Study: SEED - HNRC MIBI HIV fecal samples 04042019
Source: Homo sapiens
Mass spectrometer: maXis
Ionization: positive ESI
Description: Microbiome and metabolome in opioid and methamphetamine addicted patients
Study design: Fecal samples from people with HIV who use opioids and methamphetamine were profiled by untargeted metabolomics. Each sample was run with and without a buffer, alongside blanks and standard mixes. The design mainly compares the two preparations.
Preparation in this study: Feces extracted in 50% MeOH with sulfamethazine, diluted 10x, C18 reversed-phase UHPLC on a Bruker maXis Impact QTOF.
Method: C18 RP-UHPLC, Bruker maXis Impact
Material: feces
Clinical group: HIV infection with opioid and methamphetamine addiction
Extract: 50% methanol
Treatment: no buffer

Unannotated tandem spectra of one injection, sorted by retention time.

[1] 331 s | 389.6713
98.0043 [100]
99.0075 [9]
117.0683 [10]
127.0484 [12]
131.0838 [10]
140.0510 [94]
141.0537 [9]
145.0968 [9]
171.0923 [41]
197.0718 [71]
198.0806 [11]
252.1131 [31]
252.1721 [18]
355.2593 [10]

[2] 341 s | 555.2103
112.0749 [5]
140.0651 [12]
192.1002 [5]
225.0508 [4]
298.1412 [8]
326.1330 [13]
361.1036 [8]
389.0992 [4]
412.1809 [10]
446.1948 [7]
474.1889 [23]
475.1900 [4]
493.2846 [8]
555.2109 [100]

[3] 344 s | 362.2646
91.0532 [5]
98.0047 [39]
117.0680 [9]
120.0783 [5]
129.0678 [3]
131.0843 [8]
140.0513 [100]
141.0542 [6]
142.0480 [5]
171.0929 [24]
197.0733 [7]
250.1575 [4]
252.1717 [12]
362.2644 [24]

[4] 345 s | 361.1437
70.9944 [5]
91.0538 [5]
98.0045 [44]
99.9999 [3]
117.0676 [6]
131.0834 [9]
140.0512 [100]
141.0543 [7]
142.0458 [4]
171.0934 [24]
197.0732 [5]
252.1744 [10]

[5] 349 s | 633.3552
85.0279 [7]
91.0546 [5]
93.0680 [4]
121.1009 [7]
130.0839 [12]
131.0873 [6]
133.0971 [5]
144.0991 [12]
171.1182 [5]
180.0995 [4]
183.0619 [4]
274.1122 [13]
411.2491 [6]
633.3531 [100]

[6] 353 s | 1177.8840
339.2668 [8]
357.2776 [100]
358.2807 [35]
359.2837 [4]
375.2877 [25]
376.2912 [7]
767.5800 [4]
785.5909 [24]
786.5945 [13]
787.5978 [4]

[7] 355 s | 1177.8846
339.2667 [14]
340.2697 [4]
357.2770 [100]
358.2804 [61]
359.2835 [7]
375.2875 [43]
376.2908 [11]
393.2977 [5]
767.5799 [7]
768.5831 [4]
785.5907 [31]
786.5939 [19]
787.5975 [5]

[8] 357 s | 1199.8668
413.2642 [23]
414.2657 [5]
415.2802 [100]
416.2838 [26]
417.2892 [7]
433.2897 [11]
807.5672 [12]
808.5776 [10]

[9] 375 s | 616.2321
299.1365 [23]
309.9464 [19]
331.9571 [17]
351.9638 [17]
393.9660 [34]
455.9886 [22]
475.9905 [20]
477.9850 [45]
538.7120 [14]
540.0045 [100]
551.2024 [36]
551.7084 [35]
558.0223 [40]
616.2308 [63]

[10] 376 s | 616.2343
69.0335 [13]
331.9555 [10]
415.9696 [10]
464.1821 [14]
465.1684 [14]
477.9876 [15]
538.2123 [14]
538.7208 [10]
540.0037 [33]
551.2021 [30]
551.7034 [31]
552.2021 [10]
558.0091 [18]
616.2326 [100]

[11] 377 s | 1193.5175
69.0327 [12]
113.0582 [84]
392.2000 [100]
393.2030 [25]
418.2153 [43]
436.1894 [13]
464.2201 [100]
465.2231 [25]
490.2359 [92]
491.2414 [21]
508.2074 [14]
534.2257 [12]
620.2606 [18]
1037.4703 [11]

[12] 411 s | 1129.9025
195.1370 [3]
323.2729 [5]
341.2834 [14]
342.2871 [4]
359.2940 [100]
360.2973 [26]
361.3004 [3]

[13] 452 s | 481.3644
267.1587 [6]
397.3041 [6]
451.3588 [5]
464.3825 [8]
479.2812 [6]
479.3463 [9]
481.3647 [100]

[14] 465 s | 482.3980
128.9522 [7]
194.1178 [5]
482.3988 [100]

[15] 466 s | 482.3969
107.0879 [5]
151.1488 [5]
165.0427 [5]
180.1035 [6]
243.2288 [5]
482.3996 [100]

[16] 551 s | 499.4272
128.9516 [2]
162.9079 [2]
184.8875 [7]
284.8167 [3]
481.4135 [12]
499.4268 [100]

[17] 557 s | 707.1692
223.0631 [4]
224.0648 [3]
301.0603 [4]
341.0164 [4]
343.0161 [3]
355.0705 [5]
356.0695 [8]
357.0674 [6]
358.0680 [5]
371.1007 [4]
399.2862 [2]
401.2977 [2]
427.3212 [5]
707.1716 [100]

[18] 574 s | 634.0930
80.9472 [6]
284.8167 [10]
494.4943 [39]
495.4961 [15]
631.4078 [14]
631.6562 [7]
631.9130 [8]
634.0890 [100]

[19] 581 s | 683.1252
252.2719 [5]
264.2687 [23]
265.2664 [8]
280.2652 [5]
284.8148 [6]
342.7741 [5]
538.5240 [13]
539.5220 [23]
540.5272 [5]
680.4601 [13]
680.9643 [10]
681.2142 [5]
681.4529 [4]
683.1273 [100]

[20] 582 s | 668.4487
84.0814 [5]
149.1330 [5]
282.2797 [4]
284.8138 [7]
342.7760 [5]
371.3610 [8]
666.6992 [4]
668.4476 [100]

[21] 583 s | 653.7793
226.9533 [4]
447.2955 [5]
650.6645 [4]
653.7730 [100]

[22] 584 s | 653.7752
184.8868 [11]
427.3155 [16]
428.3173 [9]
429.3329 [23]
430.3385 [10]
653.7751 [100]

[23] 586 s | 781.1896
73.0465 [5]
223.0647 [5]
281.0526 [5]
300.0759 [6]
355.0699 [14]
356.0762 [15]
357.0692 [16]
358.0663 [6]
373.1007 [6]
429.3322 [13]
431.0800 [5]
524.5011 [7]
525.5068 [5]
781.1876 [100]

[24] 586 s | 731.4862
99.0817 [7]
264.2688 [8]
427.3126 [7]
429.3351 [49]
430.3364 [17]
532.5021 [6]
562.4852 [11]
564.4947 [16]
565.3248 [7]
565.5023 [7]
731.4867 [100]

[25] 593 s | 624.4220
477.9887 [5]
540.0064 [12]
558.0181 [4]
622.0297 [100]

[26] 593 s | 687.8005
184.8868 [6]
190.8991 [3]
196.8675 [3]
226.9484 [3]
285.8154 [4]
342.7703 [6]
409.2486 [3]
446.7143 [3]
655.4590 [3]
685.4709 [6]
687.7962 [100]

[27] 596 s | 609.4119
184.8866 [5]
609.4126 [100]

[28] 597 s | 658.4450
80.9469 [4]
158.9622 [3]
184.8878 [11]
206.8922 [5]
216.9215 [3]
487.3175 [4]
545.3614 [3]
656.4187 [4]
656.4535 [4]
658.4463 [100]

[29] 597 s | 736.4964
342.7689 [8]
734.5342 [67]
736.4944 [100]

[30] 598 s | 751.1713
216.9244 [5]
226.9516 [5]
284.8131 [9]
579.5062 [5]
708.4487 [6]
751.1680 [100]

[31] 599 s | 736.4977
216.9234 [3]
284.8195 [3]
342.7772 [4]
446.7177 [3]
697.4828 [3]
734.5371 [6]
736.4935 [100]

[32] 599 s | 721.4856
184.8902 [5]
216.0968 [4]
216.9212 [4]
447.2996 [4]
685.4430 [5]
719.2066 [6]
719.4399 [4]
721.4818 [100]

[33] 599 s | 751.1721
546.6263 [4]
578.5112 [4]
708.9539 [3]
751.1682 [100]

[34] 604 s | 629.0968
355.0689 [3]
400.7666 [2]
443.3464 [3]
625.4004 [3]
626.4005 [8]
627.4181 [3]
629.0938 [100]

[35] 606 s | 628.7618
158.9620 [3]
184.8897 [3]
282.8209 [3]
355.0629 [3]
558.4846 [3]
625.3942 [20]
625.4932 [4]
626.3917 [8]
628.7587 [100]

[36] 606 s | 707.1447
576.4948 [4]
664.1846 [3]
681.4381 [3]
704.4679 [3]
707.1430 [100]

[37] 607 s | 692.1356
190.9001 [6]
216.9215 [2]
578.5084 [2]
675.1843 [3]
692.1345 [100]

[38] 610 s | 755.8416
128.9506 [2]
196.8600 [3]
216.9240 [4]
226.9530 [5]
254.8246 [2]
342.7743 [3]
754.2866 [3]
755.8433 [100]

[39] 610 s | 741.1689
108.0854 [3]
149.0605 [3]
184.8888 [4]
216.9222 [5]
226.9516 [4]
519.3340 [3]
576.4651 [3]
739.0238 [3]
741.1697 [100]

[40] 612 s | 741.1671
216.9250 [5]
284.8143 [2]
342.7722 [2]
453.2957 [2]
576.4990 [7]
741.1678 [100]

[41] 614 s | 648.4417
80.9469 [3]
82.9449 [2]
184.8884 [2]
206.8940 [3]
226.9506 [2]
389.2489 [2]
438.2886 [2]
590.5093 [17]
591.5154 [4]
592.5043 [2]
593.5268 [2]
645.4212 [2]
648.4395 [100]

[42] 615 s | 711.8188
117.0916 [2]
216.9201 [3]
226.9496 [2]
229.1947 [2]
339.2732 [2]
371.2328 [2]
414.3015 [9]
592.5248 [2]
709.1683 [2]
711.8155 [100]

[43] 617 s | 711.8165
184.8867 [2]
226.9530 [1]
409.7652 [1]
457.3665 [8]
458.3677 [2]
496.3293 [1]
546.4973 [3]
592.5397 [3]
593.5416 [1]
709.1739 [2]
710.1714 [1]
711.8143 [100]

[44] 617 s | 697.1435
90.9773 [3]
108.0855 [3]
158.9638 [3]
190.8983 [3]
226.9483 [3]
455.3481 [6]
456.3561 [3]
457.3624 [10]
458.3669 [3]
657.4446 [3]
678.9437 [4]
679.4696 [3]
695.4706 [3]
697.1393 [100]

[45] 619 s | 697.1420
117.0888 [3]
158.9632 [2]
216.9231 [2]
405.2493 [2]
455.3501 [2]
457.3629 [4]
458.3726 [3]
695.4606 [2]
697.1386 [100]

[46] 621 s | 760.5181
216.9247 [5]
592.5244 [35]
593.5294 [10]
594.5506 [4]
699.4860 [8]
700.5000 [7]
757.4615 [9]
758.4745 [9]
759.0098 [5]
760.5128 [100]

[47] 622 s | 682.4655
364.2768 [4]
409.2657 [2]
458.3686 [3]
678.6859 [3]
679.1962 [5]
679.6884 [3]
680.4683 [6]
680.5333 [3]
680.7224 [9]
682.4641 [100]

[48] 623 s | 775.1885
216.9211 [6]
284.8090 [2]
355.0594 [3]
356.0695 [3]
760.1714 [3]
775.1891 [100]

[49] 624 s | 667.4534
146.9131 [3]
158.9635 [3]
215.1443 [3]
226.9529 [3]
233.1735 [3]
284.8158 [3]
496.3309 [3]
667.4515 [100]

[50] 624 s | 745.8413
216.9215 [6]
218.9201 [3]
226.9496 [3]
342.8652 [2]
728.4893 [2]
744.2441 [2]
745.8394 [100]

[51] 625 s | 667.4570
80.9472 [2]
175.1321 [2]
218.9255 [2]
226.9492 [3]
242.8442 [3]
280.2647 [3]
380.2417 [2]
438.7916 [2]
447.2939 [3]
548.5078 [3]
563.3752 [3]
664.4378 [2]
667.4525 [100]

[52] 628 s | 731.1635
80.9443 [2]
81.0308 [1]
184.8909 [1]
206.8911 [2]
216.9215 [3]
226.9513 [2]
242.8547 [1]
604.5276 [4]
667.4466 [2]
692.9477 [1]
694.2183 [2]
728.7382 [1]
728.9959 [1]
731.1622 [100]

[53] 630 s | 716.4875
216.9220 [5]
226.9515 [3]
252.8730 [2]
409.2640 [2]
453.2852 [3]
673.4722 [3]
674.4745 [2]
675.4777 [2]
713.4440 [9]
714.4495 [5]
714.9617 [3]
716.4880 [100]

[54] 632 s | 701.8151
108.0861 [4]
117.0919 [4]
156.9871 [6]
158.9605 [8]
216.9225 [10]
223.0623 [5]
226.9526 [16]
355.0688 [8]
429.2816 [5]
447.2843 [5]
682.2076 [5]
701.8105 [100]

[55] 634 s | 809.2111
206.8915 [6]
216.9270 [5]
218.9243 [4]
809.2090 [100]

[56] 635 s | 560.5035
158.9636 [2]
264.2671 [3]
282.2744 [2]
560.5042 [100]

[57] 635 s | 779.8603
216.9252 [5]
218.9192 [3]
226.9523 [3]
355.0694 [2]
560.5022 [3]
776.2833 [3]
779.8613 [100]

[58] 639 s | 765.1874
216.9198 [3]
226.9510 [6]
446.2858 [2]
701.4763 [2]
765.1854 [100]

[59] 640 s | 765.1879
115.0713 [2]
157.1051 [2]
158.9616 [3]
216.9209 [6]
226.9487 [5]
765.1856 [100]

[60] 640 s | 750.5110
87.0429 [2]
216.9151 [3]
226.9513 [2]
446.2867 [3]
532.3316 [2]
586.5140 [2]
587.5375 [1]
730.2267 [1]
745.9055 [1]
750.5084 [100]

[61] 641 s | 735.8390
90.9771 [3]
117.0894 [3]
158.9626 [4]
216.9221 [5]
226.9510 [12]
606.5457 [3]
718.4757 [2]
718.9683 [3]
719.2106 [3]
735.8350 [100]

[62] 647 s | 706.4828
158.9604 [6]
175.1338 [6]
200.9522 [9]
216.9199 [23]
226.9491 [6]
447.2892 [6]
685.7147 [5]
687.4704 [5]
706.4846 [100]

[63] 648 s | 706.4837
80.9467 [3]
117.0892 [3]
158.9613 [4]
184.8858 [3]
216.9203 [10]
226.9514 [6]
675.4860 [3]
686.8093 [3]
703.4828 [5]
704.5271 [3]
706.4840 [100]

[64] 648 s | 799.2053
216.9224 [7]
226.9502 [3]
679.5339 [3]
701.5128 [5]
799.2081 [100]

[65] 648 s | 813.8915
158.9659 [6]
216.9239 [4]
226.9520 [13]
355.0621 [4]
676.4960 [5]
701.5026 [7]
812.2845 [3]
813.8861 [100]

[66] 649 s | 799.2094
206.8913 [2]
216.9202 [2]
218.9207 [2]
226.9493 [5]
675.4937 [3]
701.5231 [2]
702.5129 [4]
733.4510 [2]
755.2590 [2]
759.4784 [2]
761.4575 [2]
797.5389 [3]
799.2078 [100]

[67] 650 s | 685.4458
80.9474 [3]
108.0864 [3]
216.9214 [4]
218.9150 [3]
226.9515 [6]
389.2533 [3]
403.2618 [4]
562.5177 [12]
563.5144 [3]
619.4625 [3]
685.4380 [100]

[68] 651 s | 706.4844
115.0765 [1]
200.9497 [2]
208.8967 [1]
216.9220 [2]
226.9516 [2]
409.2762 [1]
447.2989 [1]
541.4272 [1]
563.3705 [1]
694.9733 [1]
704.5077 [1]
706.4846 [100]

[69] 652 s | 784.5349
124.0849 [8]
187.0347 [4]
497.3163 [2]
562.5163 [3]
706.4762 [2]
782.1810 [2]
784.5341 [100]

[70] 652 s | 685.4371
685.4370 [100]

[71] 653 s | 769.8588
80.9473 [2]
109.0761 [2]
110.0710 [4]
216.9230 [2]
226.9521 [5]
702.5192 [3]
711.2145 [2]
754.2704 [2]
766.4966 [2]
769.8585 [100]

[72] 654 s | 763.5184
101.0701 [100]
102.0702 [5]
216.9233 [5]
226.9522 [15]
352.8992 [4]
446.2873 [5]
504.3296 [7]
540.3585 [5]
706.1451 [14]
706.4792 [16]
706.8129 [4]
707.1624 [5]

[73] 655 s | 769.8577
128.9551 [2]
216.9220 [2]
218.9214 [2]
226.9495 [4]
475.3098 [2]
706.4795 [3]
732.9815 [2]
754.2704 [2]
755.4802 [2]
766.4916 [3]
766.7366 [2]
769.8589 [100]

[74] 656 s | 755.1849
80.9473 [3]
90.9767 [3]
186.1212 [3]
216.9279 [3]
218.9217 [3]
226.9513 [6]
685.4563 [3]
706.8269 [2]
751.7641 [2]
753.5049 [5]
755.1793 [100]

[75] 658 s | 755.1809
216.9229 [3]
218.9202 [2]
226.9517 [5]
352.9030 [2]
686.4216 [2]
711.4627 [2]
753.5326 [2]
755.1815 [100]

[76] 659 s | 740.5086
90.9769 [3]
216.9210 [7]
218.9220 [4]
226.9509 [8]
460.2852 [4]
740.5053 [100]

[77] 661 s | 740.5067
158.9611 [3]
216.9210 [3]
226.9505 [5]
461.3060 [2]
489.3151 [2]
700.4704 [2]
738.5046 [2]
740.5043 [100]

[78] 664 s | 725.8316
158.9639 [3]
216.9183 [2]
226.9511 [6]
380.2598 [1]
409.7665 [2]
467.3142 [1]
496.3335 [2]
685.4333 [20]
686.4370 [10]
687.4455 [1]
722.2203 [4]
722.4775 [4]
722.7306 [2]
725.8312 [100]

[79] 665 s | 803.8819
216.9213 [9]
226.9509 [18]
362.9264 [5]
773.0338 [3]
801.2829 [5]
801.4953 [5]
801.5393 [10]
803.8843 [100]

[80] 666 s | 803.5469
158.9616 [8]
226.9496 [18]
576.5475 [6]
577.5323 [6]
801.0537 [5]
801.2947 [9]
801.5343 [10]
801.7977 [7]
803.5444 [100]

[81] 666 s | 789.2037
158.9600 [6]
187.0352 [21]
216.9214 [7]
218.9247 [3]
226.9485 [4]
265.9598 [3]
352.9007 [3]
787.6013 [3]
789.2034 [100]

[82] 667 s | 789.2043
158.9638 [6]
187.0393 [6]
216.9237 [3]
226.9519 [13]
555.4420 [3]
725.5007 [3]
726.5018 [3]
787.6103 [7]
789.2037 [100]

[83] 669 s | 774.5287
158.9651 [4]
216.9200 [13]
218.9176 [4]
226.9532 [6]
758.7565 [5]
774.5284 [100]

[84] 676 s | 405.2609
80.9475 [6]
403.2123 [5]
405.2598 [100]

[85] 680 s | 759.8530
90.9771 [4]
158.9618 [4]
216.9231 [9]
226.9494 [9]
352.8948 [3]
496.3279 [2]
559.5172 [9]
560.5239 [4]
757.4742 [7]
759.8535 [100]

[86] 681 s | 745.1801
216.9227 [2]
226.9499 [1]
409.2704 [2]
467.8269 [1]
559.5132 [3]
560.5173 [2]
737.5262 [1]
742.5258 [2]
743.5138 [2]
745.1761 [100]

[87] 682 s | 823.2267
216.9263 [8]
226.9522 [10]
559.5181 [6]
823.2255 [100]

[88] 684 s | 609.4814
64.9782 [4]
80.9483 [4]
200.9494 [4]
226.9489 [5]
283.2650 [4]
327.2268 [100]
328.2327 [21]
609.4846 [49]

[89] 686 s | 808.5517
158.9621 [10]
216.9226 [14]
226.9481 [16]
525.3543 [5]
808.5523 [100]

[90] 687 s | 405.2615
283.2617 [5]
405.2619 [100]

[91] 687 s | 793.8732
158.9616 [12]
216.9185 [9]
226.9497 [24]
352.9010 [9]
745.1781 [6]
751.2498 [7]
790.7957 [10]
791.0375 [10]
793.8762 [100]
